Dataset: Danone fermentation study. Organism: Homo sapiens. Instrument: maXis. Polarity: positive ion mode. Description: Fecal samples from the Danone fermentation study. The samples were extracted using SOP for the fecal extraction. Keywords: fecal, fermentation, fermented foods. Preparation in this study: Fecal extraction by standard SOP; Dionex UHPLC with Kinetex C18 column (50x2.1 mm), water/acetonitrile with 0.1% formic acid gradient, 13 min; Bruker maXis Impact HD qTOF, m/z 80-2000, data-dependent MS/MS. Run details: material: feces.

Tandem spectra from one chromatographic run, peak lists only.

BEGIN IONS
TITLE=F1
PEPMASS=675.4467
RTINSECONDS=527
675.449 100
673.477 9
672.969 6
672.522 2
672.134 2
652.956 2
540.894 2
366.146 2
365.137 15
337.105 12
265.964 2
235.162 2
226.950 4
90.977 3
END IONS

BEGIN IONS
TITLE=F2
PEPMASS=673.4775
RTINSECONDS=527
673.470 40
670.952 61
670.427 100
669.929 90
652.455 35
608.700 26
533.397 27
504.867 27
226.951 65
197.118 27
184.888 25
158.969 27
157.125 26
115.079 47
END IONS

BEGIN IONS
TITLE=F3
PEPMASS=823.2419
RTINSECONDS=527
823.235 100
821.562 23
821.240 23
820.911 29
820.566 21
819.634 11
756.513 10
467.299 10
438.282 19
320.867 17
273.203 12
226.951 23
216.919 25
158.966 9
END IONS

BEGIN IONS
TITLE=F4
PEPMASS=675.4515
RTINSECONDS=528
675.450 100
673.520 4
673.476 3
672.973 5
672.641 4
652.944 3
365.138 12
338.104 3
337.105 11
264.183 2
252.874 2
226.953 4
216.924 2
178.124 2
END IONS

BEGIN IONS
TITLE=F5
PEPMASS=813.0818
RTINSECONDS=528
813.092 100
809.577 17
804.564 17
793.536 14
621.426 25
563.377 20
505.336 28
448.298 13
447.291 38
226.947 15
186.123 29
175.137 17
117.092 30
81.034 18
END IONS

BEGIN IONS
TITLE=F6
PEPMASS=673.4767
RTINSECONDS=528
673.474 15
671.511 18
670.948 46
670.445 24
670.356 15
669.934 100
652.450 32
643.227 15
589.606 12
504.857 14
365.134 22
336.953 15
226.946 12
157.124 16
END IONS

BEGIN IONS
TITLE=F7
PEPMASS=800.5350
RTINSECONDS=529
800.540 100
797.547 10
430.911 9
320.862 9
273.189 10
264.182 9
244.164 14
226.951 12
215.144 10
186.124 17
175.133 12
117.092 24
115.075 16
99.081 11
END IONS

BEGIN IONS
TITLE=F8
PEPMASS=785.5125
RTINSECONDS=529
785.516 100
783.895 8
783.585 8
783.031 18
781.520 8
763.520 7
763.046 7
756.982 8
252.869 7
243.937 6
226.952 7
216.921 8
184.892 9
87.044 13
END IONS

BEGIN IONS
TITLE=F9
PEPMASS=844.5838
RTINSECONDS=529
844.586 100
842.259 19
842.090 21
841.925 16
841.588 27
841.257 18
822.566 19
822.240 10
816.568 10
816.061 23
815.557 32
445.268 11
365.137 22
226.951 16
END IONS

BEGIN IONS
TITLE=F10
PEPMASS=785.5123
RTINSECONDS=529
785.515 100
783.542 12
783.031 14
764.858 4
764.521 3
764.180 3
763.516 3
763.044 3
762.505 6
756.486 5
734.496 3
258.163 4
226.952 11
184.887 3
END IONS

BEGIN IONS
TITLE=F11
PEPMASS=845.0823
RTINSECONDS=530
845.085 100
843.568 11
842.590 18
842.246 16
842.096 9
841.575 16
841.261 11
841.223 9
840.903 12
822.557 9
822.229 9
815.564 20
365.135 14
226.951 15
END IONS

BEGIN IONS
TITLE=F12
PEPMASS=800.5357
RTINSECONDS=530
800.533 100
798.559 11
797.394 6
778.034 8
430.912 6
409.175 6
388.849 6
365.128 11
362.929 6
320.859 7
284.817 6
226.951 14
215.142 6
157.122 5
END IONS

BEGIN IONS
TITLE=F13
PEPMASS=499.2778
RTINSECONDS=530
499.275 22
497.383 7
496.841 15
496.444 8
457.282 10
362.927 19
261.121 7
252.882 14
226.952 100
184.888 21
158.967 26
158.943 8
90.978 28
80.949 8
END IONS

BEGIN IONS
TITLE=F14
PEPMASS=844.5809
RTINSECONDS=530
844.583 100
843.077 3
842.605 5
842.227 5
842.104 5
841.916 8
841.563 13
841.254 9
840.900 4
822.903 4
822.572 4
822.241 4
365.137 7
226.951 9
END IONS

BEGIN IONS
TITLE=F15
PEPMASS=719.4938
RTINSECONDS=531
719.496 100
717.505 5
717.016 6
716.628 4
679.457 3
600.070 3
446.702 4
226.947 9
218.920 6
195.103 5
184.886 8
158.958 5
157.106 3
87.047 4
END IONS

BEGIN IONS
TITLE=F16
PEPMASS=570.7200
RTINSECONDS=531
570.725 100
566.180 9
566.102 6
565.275 8
551.372 13
527.351 8
523.820 6
420.901 6
349.987 6
342.768 6
337.109 11
242.049 7
184.888 7
107.966 6
END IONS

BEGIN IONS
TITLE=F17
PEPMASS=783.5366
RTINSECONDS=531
781.541 23
780.526 27
779.507 19
765.488 15
764.852 21
764.547 15
763.510 19
763.020 62
762.514 100
741.509 15
306.684 15
226.947 41
145.086 22
87.045 52
END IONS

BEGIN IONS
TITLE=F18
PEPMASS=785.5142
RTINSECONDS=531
785.514 100
783.545 9
783.037 12
782.556 1
764.527 2
763.844 1
763.517 4
763.013 3
762.518 6
229.140 2
226.948 3
203.132 1
158.968 2
87.043 4
END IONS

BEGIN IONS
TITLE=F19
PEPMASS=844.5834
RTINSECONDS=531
844.583 100
842.918 3
842.602 6
842.095 3
841.917 5
841.574 7
841.522 2
841.242 8
840.909 3
827.593 2
822.579 2
822.241 3
816.066 2
158.965 2
END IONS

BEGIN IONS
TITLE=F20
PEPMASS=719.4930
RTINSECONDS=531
719.492 100
717.963 3
717.515 8
716.982 4
698.458 6
643.347 3
582.784 4
320.863 3
247.830 4
226.953 7
208.894 3
184.886 3
115.077 3
87.046 3
END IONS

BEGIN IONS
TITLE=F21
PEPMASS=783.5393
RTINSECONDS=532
783.543 100
779.526 22
764.196 21
764.021 36
763.505 39
763.016 89
762.504 94
733.987 23
733.496 45
631.923 21
226.948 28
158.963 25
87.045 42
81.029 24
END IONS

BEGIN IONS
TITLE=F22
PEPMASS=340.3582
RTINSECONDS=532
340.355 100
338.329 7
338.105 22
338.050 5
231.090 3
154.157 5
149.133 5
134.996 6
131.053 5
109.105 4
102.092 6
100.082 4
88.074 3
78.976 7
END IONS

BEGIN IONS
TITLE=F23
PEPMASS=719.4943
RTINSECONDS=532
719.497 100
717.514 5
717.014 12
716.486 2
715.466 2
419.255 3
310.843 2
273.158 2
255.154 2
235.167 5
226.951 9
184.890 5
157.120 4
99.080 4
END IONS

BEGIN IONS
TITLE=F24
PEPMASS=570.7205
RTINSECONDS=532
570.719 100
567.855 2
546.385 2
527.360 4
511.018 2
432.937 2
337.106 7
336.946 3
336.919 2
298.276 2
244.165 3
226.944 4
216.921 2
214.136 2
END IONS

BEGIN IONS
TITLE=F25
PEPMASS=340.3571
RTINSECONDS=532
340.356 100
338.332 4
338.107 51
322.325 3
312.796 3
303.356 3
296.337 3
282.823 3
254.243 3
225.878 3
216.924 3
158.152 3
111.119 5
88.076 4
END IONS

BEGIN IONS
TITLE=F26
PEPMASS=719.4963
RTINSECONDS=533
719.498 100
717.505 5
717.023 5
708.998 2
585.388 1
505.370 1
419.262 4
345.240 2
226.952 3
206.140 2
184.886 2
175.135 2
158.964 2
157.125 1
END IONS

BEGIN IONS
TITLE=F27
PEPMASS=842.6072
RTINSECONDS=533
842.604 100
840.898 92
839.576 57
822.568 38
822.233 34
795.546 52
679.464 38
563.373 37
389.260 37
362.924 36
233.176 39
226.953 91
175.133 47
117.090 45
END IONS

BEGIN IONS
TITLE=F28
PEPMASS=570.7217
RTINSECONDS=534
570.721 100
568.572 2
459.468 1
302.131 1
298.977 1
267.173 2
226.958 1
215.141 2
200.953 1
186.126 3
184.891 1
158.965 2
117.090 1
90.977 1
END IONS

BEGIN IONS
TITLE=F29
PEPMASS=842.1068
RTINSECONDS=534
842.111 100
833.587 22
822.904 21
822.564 34
737.503 34
634.890 24
621.415 30
563.378 22
505.340 32
503.316 23
233.177 23
226.948 50
175.130 27
90.978 24
END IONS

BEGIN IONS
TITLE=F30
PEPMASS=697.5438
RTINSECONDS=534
697.538 100
695.992 17
695.454 12
688.991 8
666.200 9
604.183 10
564.182 10
426.344 9
353.240 8
337.118 13
284.818 8
226.951 49
158.965 20
101.067 8
END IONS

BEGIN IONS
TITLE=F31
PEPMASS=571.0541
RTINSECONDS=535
571.053 100
527.370 1
526.517 1
523.102 1
506.342 2
487.326 1
404.920 2
274.697 1
247.828 2
244.168 1
226.951 2
184.888 1
157.123 1
157.100 1
END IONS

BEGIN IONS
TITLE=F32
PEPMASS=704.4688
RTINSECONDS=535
704.470 100
702.498 9
701.466 4
701.353 3
682.469 3
681.981 5
681.471 6
669.424 4
430.914 15
365.143 7
362.919 8
226.954 16
184.894 3
158.961 4
END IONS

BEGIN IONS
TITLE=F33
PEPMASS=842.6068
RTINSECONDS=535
842.609 100
840.905 49
823.236 20
822.588 20
795.548 19
679.460 22
622.423 28
563.379 30
505.333 30
447.295 29
389.249 20
226.953 29
175.133 20
117.092 23
END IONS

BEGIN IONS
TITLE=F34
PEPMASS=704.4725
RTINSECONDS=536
704.472 100
702.478 6
701.992 8
681.466 4
498.908 7
430.914 14
366.141 5
365.131 12
362.935 7
362.890 3
294.862 3
235.163 3
226.952 23
158.964 7
END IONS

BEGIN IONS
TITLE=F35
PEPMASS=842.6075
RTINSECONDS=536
842.609 100
841.100 27
840.908 26
822.584 24
822.226 22
737.495 35
735.500 23
563.370 22
505.335 31
447.290 33
389.247 20
291.214 18
226.951 38
117.091 34
END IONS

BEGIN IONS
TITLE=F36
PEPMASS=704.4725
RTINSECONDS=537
704.472 100
702.890 2
702.494 9
701.995 10
681.999 4
625.689 3
588.424 3
566.893 3
566.846 3
430.915 8
365.132 3
336.720 3
226.951 23
184.888 3
END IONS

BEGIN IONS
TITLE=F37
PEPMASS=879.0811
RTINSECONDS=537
846.583 8
846.099 22
845.589 33
845.082 80
844.582 100
844.081 12
843.569 10
823.248 7
822.905 7
822.229 5
587.543 6
336.924 6
226.950 8
184.889 5
END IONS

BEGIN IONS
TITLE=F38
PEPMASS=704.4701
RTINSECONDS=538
704.471 100
702.494 5
701.990 8
681.959 3
681.470 3
543.343 3
455.303 3
430.911 15
365.140 7
362.928 3
226.951 25
206.141 6
177.109 3
158.963 4
END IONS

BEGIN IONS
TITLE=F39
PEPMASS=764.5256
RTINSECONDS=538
764.523 100
762.546 7
762.210 9
761.861 8
727.466 6
588.547 6
538.341 7
313.198 6
284.814 8
233.185 9
226.950 15
186.125 7
184.892 10
158.964 9
END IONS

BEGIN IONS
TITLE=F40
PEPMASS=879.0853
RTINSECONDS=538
877.489 4
846.581 8
846.089 15
845.586 39
845.479 7
845.086 81
844.862 4
844.579 100
844.077 10
843.583 13
822.562 5
417.976 10
226.953 10
200.953 4
END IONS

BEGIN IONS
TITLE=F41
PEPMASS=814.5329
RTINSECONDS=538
814.539 100
812.558 13
812.054 8
792.059 7
791.545 8
785.517 6
762.537 3
661.452 3
515.328 3
255.162 3
216.922 6
184.892 4
117.094 4
87.043 4
END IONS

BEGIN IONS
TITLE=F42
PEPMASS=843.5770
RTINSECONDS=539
843.572 100
841.914 27
841.583 15
841.243 8
840.901 13
834.102 7
737.497 9
679.460 9
621.426 8
563.391 8
505.334 8
447.296 8
389.252 9
175.134 10
END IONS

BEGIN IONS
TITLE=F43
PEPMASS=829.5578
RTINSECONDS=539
829.554 100
827.078 14
806.545 15
795.534 18
352.805 14
302.704 13
244.163 15
233.174 24
226.950 25
215.145 19
186.123 15
115.075 13
99.081 14
81.034 14
END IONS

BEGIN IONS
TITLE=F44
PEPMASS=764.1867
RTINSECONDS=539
764.194 100
762.526 23
762.203 12
761.863 14
760.299 11
744.486 8
705.472 10
556.762 9
362.935 8
252.873 9
226.953 31
184.891 10
158.962 15
101.073 8
END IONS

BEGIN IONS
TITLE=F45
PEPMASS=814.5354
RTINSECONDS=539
814.538 100
812.557 9
812.062 14
792.547 3
792.032 5
791.533 11
769.025 2
764.185 2
647.397 2
337.114 2
226.951 4
214.138 2
184.892 2
87.046 5
END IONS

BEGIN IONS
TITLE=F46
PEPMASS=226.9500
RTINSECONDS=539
184.207 8
179.977 5
159.967 8
158.967 33
158.924 3
144.098 9
119.971 3
108.993 6
108.957 3
90.976 100
END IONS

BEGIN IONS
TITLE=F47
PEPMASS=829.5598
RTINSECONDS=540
829.557 100
827.085 13
826.544 16
807.056 10
621.419 15
563.377 10
505.331 11
273.187 16
244.166 15
226.951 37
215.160 12
215.139 9
197.116 10
175.130 10
END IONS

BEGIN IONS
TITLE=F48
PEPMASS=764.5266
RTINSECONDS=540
764.527 100
762.870 5
762.522 10
761.469 10
744.820 10
744.501 7
727.976 5
537.476 5
363.908 6
226.953 13
184.891 6
163.001 5
158.960 7
87.043 8
END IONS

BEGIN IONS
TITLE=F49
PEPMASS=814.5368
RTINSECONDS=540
814.537 100
812.562 8
812.056 9
811.315 1
792.538 3
792.037 4
791.533 4
786.013 1
785.511 1
763.516 1
763.002 1
365.140 1
203.128 1
87.044 2
END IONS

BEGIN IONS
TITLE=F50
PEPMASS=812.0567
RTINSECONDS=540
812.065 100
809.601 28
793.040 19
792.519 22
792.029 69
791.534 82
765.206 17
764.196 17
763.007 23
762.514 25
337.110 18
184.889 22
87.043 64
81.033 18
END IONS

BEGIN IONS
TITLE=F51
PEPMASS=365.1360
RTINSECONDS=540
365.137 100
363.248 4
320.857 1
270.894 1
269.869 1
252.872 6
243.098 2
231.091 1
227.956 1
226.951 12
197.983 1
184.890 3
158.965 12
90.977 10
END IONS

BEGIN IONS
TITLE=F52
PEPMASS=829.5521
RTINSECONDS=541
829.560 100
827.634 8
827.592 12
807.572 8
488.771 8
420.789 8
252.878 13
226.951 33
215.141 16
158.963 11
117.089 13
101.096 9
99.078 11
90.979 8
END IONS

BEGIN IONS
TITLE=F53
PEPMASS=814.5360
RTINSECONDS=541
814.536 100
812.557 11
812.062 8
792.535 3
792.031 4
791.535 4
768.534 1
763.512 1
243.941 1
229.145 1
226.950 1
203.126 1
200.124 1
87.043 2
END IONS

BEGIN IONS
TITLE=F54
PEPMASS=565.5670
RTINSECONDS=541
565.571 75
362.922 6
328.336 6
327.338 13
311.312 31
310.311 100
309.329 10
299.304 17
294.937 6
283.280 13
282.280 88
281.295 12
226.950 12
158.964 18
END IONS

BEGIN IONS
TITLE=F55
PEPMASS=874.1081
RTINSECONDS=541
874.107 100
872.576 29
871.568 24
845.590 6
845.079 15
844.575 11
594.271 7
593.277 15
566.894 8
534.263 6
533.258 9
362.924 7
226.952 19
158.960 6
END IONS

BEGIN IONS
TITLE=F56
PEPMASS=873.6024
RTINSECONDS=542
873.603 100
871.586 15
871.129 6
845.075 5
844.582 8
594.274 5
593.275 4
566.885 3
534.260 4
533.264 9
498.901 3
430.915 5
226.954 7
175.131 3
END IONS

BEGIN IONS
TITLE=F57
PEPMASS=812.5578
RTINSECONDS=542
812.557 100
809.628 13
809.563 17
793.034 15
792.531 42
792.030 48
791.536 75
769.024 12
768.547 16
762.513 26
496.335 14
357.193 13
226.946 12
87.045 66
END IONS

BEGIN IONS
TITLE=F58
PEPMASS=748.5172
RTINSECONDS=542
748.515 100
746.967 3
746.534 5
746.198 10
746.018 6
745.851 4
745.517 10
745.188 15
744.854 14
744.521 4
709.382 4
661.505 4
226.947 7
90.976 10
END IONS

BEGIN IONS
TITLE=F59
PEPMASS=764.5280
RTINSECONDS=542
764.524 100
763.011 5
762.881 13
762.512 5
762.179 5
737.505 4
362.931 4
352.895 4
252.872 5
226.949 13
175.131 4
158.963 9
90.976 6
81.031 4
END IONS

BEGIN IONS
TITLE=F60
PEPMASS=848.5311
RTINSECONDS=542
846.585 9
846.087 18
845.589 69
845.084 100
844.744 3
844.582 81
822.911 3
822.219 3
816.036 3
815.532 9
815.036 24
814.537 16
805.525 4
226.949 5
END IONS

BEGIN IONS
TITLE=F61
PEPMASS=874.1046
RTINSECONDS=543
874.107 100
872.576 13
872.119 3
871.582 12
871.140 4
870.083 3
845.587 2
845.101 2
844.576 2
594.274 2
593.283 3
534.260 3
226.950 7
158.963 3
END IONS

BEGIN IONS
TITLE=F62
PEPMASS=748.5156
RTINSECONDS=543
748.513 100
746.642 3
746.518 4
746.176 3
746.031 2
745.862 7
745.517 12
745.180 15
744.847 13
739.718 3
359.222 2
226.950 3
184.887 3
158.968 2
END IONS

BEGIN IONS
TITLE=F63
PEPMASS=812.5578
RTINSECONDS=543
812.561 54
793.037 32
792.538 44
792.036 48
791.538 100
769.036 17
768.539 16
762.519 21
617.414 14
417.248 17
226.949 41
184.888 19
158.963 19
87.044 36
END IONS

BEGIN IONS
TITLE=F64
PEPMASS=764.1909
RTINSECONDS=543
764.185 100
762.653 6
762.534 8
762.199 7
744.480 6
733.498 11
430.913 13
362.928 9
352.803 10
226.953 27
186.125 12
158.963 11
115.078 5
90.976 6
END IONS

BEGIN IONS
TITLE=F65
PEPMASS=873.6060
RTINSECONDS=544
873.603 100
871.624 10
871.573 9
871.126 7
870.089 1
594.278 2
593.277 6
566.887 2
534.263 2
533.251 3
430.926 1
226.947 3
175.132 2
117.092 2
END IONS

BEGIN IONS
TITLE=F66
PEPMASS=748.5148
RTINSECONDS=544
748.513 100
746.537 2
746.046 5
745.844 3
745.512 5
745.368 2
745.175 14
744.821 4
727.986 2
727.456 2
709.729 3
226.950 2
216.921 2
81.032 5
END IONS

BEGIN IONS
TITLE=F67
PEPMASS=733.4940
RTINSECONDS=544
733.493 100
731.507 9
731.016 16
730.441 6
729.856 5
710.997 7
710.488 6
698.460 6
478.321 6
430.914 13
226.951 25
184.888 9
158.965 9
115.069 6
END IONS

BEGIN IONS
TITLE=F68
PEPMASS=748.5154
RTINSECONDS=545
748.514 100
746.561 3
746.278 3
746.041 4
745.506 9
745.181 5
744.828 10
457.136 3
336.932 2
226.949 6
206.140 3
184.888 3
158.965 3
99.083 4
END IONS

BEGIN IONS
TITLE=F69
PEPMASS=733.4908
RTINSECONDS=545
733.491 100
731.528 3
731.253 4
731.012 4
711.993 4
711.494 6
710.974 6
710.481 6
689.441 4
430.909 9
235.160 6
226.951 20
184.893 3
158.965 14
END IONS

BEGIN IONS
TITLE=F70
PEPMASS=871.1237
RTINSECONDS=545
871.126 59
868.546 27
867.560 27
862.595 26
795.536 28
593.276 100
592.257 32
533.251 73
505.340 28
498.907 26
362.918 34
226.949 79
158.966 34
90.975 27
END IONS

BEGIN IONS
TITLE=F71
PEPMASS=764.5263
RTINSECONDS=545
764.526 100
762.875 10
762.703 5
762.527 5
762.189 4
737.491 5
734.507 4
728.525 4
363.910 6
352.806 4
226.950 11
158.964 6
101.073 5
81.031 4
END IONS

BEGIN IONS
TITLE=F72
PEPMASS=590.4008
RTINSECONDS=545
590.401 100
588.881 2
588.554 32
588.438 1
588.389 2
587.550 45
585.169 1
524.830 2
320.861 1
273.185 2
226.954 2
216.926 2
186.121 1
184.891 2
END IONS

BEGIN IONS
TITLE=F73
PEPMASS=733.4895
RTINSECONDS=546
733.493 100
731.512 7
731.024 12
730.813 3
710.489 6
698.469 3
689.455 3
430.920 8
362.927 4
337.106 3
253.873 3
226.951 21
206.141 3
158.963 4
END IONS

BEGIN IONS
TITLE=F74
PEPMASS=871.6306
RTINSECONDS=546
737.498 22
621.414 27
594.284 36
593.275 84
563.378 26
533.251 36
503.315 23
447.300 37
445.274 28
389.246 28
362.922 23
273.192 26
226.954 100
158.963 29
END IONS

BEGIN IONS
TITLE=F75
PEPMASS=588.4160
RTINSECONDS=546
586.041 68
447.289 52
408.269 47
389.250 51
371.784 51
320.869 71
311.878 49
284.817 52
273.185 54
248.839 53
216.922 100
215.143 74
184.890 99
117.093 57
END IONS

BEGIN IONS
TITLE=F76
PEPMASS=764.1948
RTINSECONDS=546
764.190 100
762.537 17
762.190 5
734.007 5
733.474 12
728.515 5
505.330 5
467.815 6
430.915 8
420.884 5
362.928 5
226.950 24
184.890 10
101.073 6
END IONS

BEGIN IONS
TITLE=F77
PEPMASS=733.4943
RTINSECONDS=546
733.492 100
731.521 9
731.157 4
731.020 5
710.992 4
710.495 5
675.431 3
644.447 4
430.912 8
362.926 10
226.948 18
215.167 5
158.964 13
101.092 3
END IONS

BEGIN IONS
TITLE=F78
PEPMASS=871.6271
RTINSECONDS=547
871.630 100
870.109 24
795.554 32
737.506 22
732.647 20
679.464 23
621.414 20
594.283 19
593.276 47
592.268 31
563.377 22
505.333 44
387.237 21
226.952 55
END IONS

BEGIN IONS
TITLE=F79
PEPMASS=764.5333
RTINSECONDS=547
764.528 100
762.887 6
762.519 6
762.192 5
733.988 5
733.498 8
727.470 4
430.910 4
362.929 5
226.957 16
158.962 6
117.092 4
101.071 6
87.042 6
END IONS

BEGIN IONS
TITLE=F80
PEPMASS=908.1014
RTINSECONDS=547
875.604 18
875.112 27
874.617 60
874.101 100
873.697 6
873.601 92
873.099 17
872.612 6
634.876 7
430.923 7
226.949 16
216.926 10
184.888 7
158.964 16
END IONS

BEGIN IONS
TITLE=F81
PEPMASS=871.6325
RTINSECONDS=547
871.625 100
795.539 14
737.504 11
732.644 12
679.453 13
621.425 15
594.286 18
593.273 16
566.890 10
533.251 12
505.333 11
447.296 20
430.920 33
226.952 42
END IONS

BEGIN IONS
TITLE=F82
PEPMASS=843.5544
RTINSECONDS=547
843.558 100
841.917 46
841.656 7
841.582 47
841.240 18
841.083 9
840.941 6
840.899 9
822.904 6
822.549 7
821.568 7
820.550 9
814.529 7
226.950 11
END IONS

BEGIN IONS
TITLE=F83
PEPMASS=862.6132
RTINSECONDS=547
859.583 54
859.085 100
858.575 58
841.586 15
679.473 20
621.416 15
563.393 20
360.249 14
273.184 20
226.950 40
216.922 14
215.146 17
186.123 17
117.092 18
END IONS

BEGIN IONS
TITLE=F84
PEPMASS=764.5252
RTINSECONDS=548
764.527 100
762.891 5
762.512 5
762.203 6
733.494 5
719.501 5
679.459 3
583.385 3
488.782 3
338.114 3
226.953 10
206.150 3
158.964 8
101.070 5
END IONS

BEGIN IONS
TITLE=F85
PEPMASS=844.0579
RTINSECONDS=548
844.059 100
842.251 19
842.095 3
841.912 27
841.582 28
841.240 12
841.082 9
840.907 9
840.260 3
822.238 3
821.554 3
821.052 7
820.551 6
87.045 4
END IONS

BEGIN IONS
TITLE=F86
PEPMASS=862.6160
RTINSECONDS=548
860.566 15
860.073 42
859.585 43
859.084 100
858.571 68
737.509 18
505.336 16
447.289 14
273.189 35
244.162 24
226.952 23
215.144 18
186.120 15
117.090 41
END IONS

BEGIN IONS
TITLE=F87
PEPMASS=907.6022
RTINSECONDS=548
904.126 7
875.610 16
875.114 18
874.611 50
874.104 93
873.605 100
873.517 10
873.080 6
872.630 7
872.587 6
362.926 8
337.108 6
226.953 22
158.963 12
END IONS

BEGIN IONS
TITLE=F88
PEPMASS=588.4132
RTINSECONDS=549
505.342 91
487.325 72
438.791 71
389.247 59
331.227 57
329.197 69
273.168 69
267.175 100
252.878 52
247.836 77
226.953 85
216.919 53
186.123 54
158.960 51
END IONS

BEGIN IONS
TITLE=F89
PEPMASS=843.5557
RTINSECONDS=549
843.559 100
841.913 18
841.578 22
841.251 4
841.082 10
840.911 3
839.916 2
822.567 2
821.559 4
821.061 7
820.554 7
226.952 4
158.966 2
87.045 5
END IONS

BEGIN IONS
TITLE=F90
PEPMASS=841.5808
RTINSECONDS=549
841.576 100
839.572 6
838.047 6
823.553 6
822.560 9
821.551 7
821.050 36
820.552 42
797.538 6
791.535 11
287.184 7
226.951 25
216.921 7
200.950 6
END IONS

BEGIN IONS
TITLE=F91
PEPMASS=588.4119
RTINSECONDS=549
505.344 76
467.309 64
445.267 62
389.263 62
302.208 80
273.187 68
267.176 54
247.829 66
226.949 67
215.144 59
184.887 100
117.094 67
90.977 68
81.031 89
END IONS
